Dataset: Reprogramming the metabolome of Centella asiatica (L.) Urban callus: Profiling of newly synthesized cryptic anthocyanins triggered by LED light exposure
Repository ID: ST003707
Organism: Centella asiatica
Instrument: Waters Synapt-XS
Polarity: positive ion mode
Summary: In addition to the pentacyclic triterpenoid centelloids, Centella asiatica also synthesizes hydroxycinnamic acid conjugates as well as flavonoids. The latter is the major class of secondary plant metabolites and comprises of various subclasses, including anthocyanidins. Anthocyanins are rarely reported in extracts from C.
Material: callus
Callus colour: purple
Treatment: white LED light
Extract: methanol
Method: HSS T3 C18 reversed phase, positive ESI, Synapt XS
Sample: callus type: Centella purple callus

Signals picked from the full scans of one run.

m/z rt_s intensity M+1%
729.584 948 3.2e2 -
297.269 948 2.7e2 -
711.560 948 5.7e2 -
644.546 949 2.8e2 -
601.565 949 4.2e2 -
283.289 949 4.0e2 -
359.272 949 2.2e2 -
447.386 949 2.1e2 -
385.329 949 2.8e2 -
495.441 949 2.3e2 -
600.547 949 7.0e2 -
195.142 949 3.0e2 -
728.592 949 3.3e2 -
280.189 949 2.0e2 -
407.287 949 1.9e2 -
495.430 950 2.4e2 -
355.317 950 2.3e2 -
644.565 950 2.2e2 -
247.191 950 2.0e2 -
712.555 950 2.1e2 -
517.424 950 2.9e2 -
573.532 950 2.3e2 -
469.434 950 3.2e2 -
601.538 950 3.1e2 -
539.473 950 2.0e2 -
280.289 951 4.9e2 -
495.435 951 3.9e2 30
239.169 951 3.6e2 -
385.325 951 3.0e2 -
336.351 951 2.9e2 -
380.370 951 4.8e2 -
473.387 951 3.5e2 -
281.273 951 3.3e2 -
228.252 951 2.9e2 -
429.357 951 6.8e2 32
209.123 951 2.5e2 -
269.284 951 2.0e2 -
363.342 951 6.9e2 -
407.373 951 5.1e2 -
513.456 951 3.3e2 -
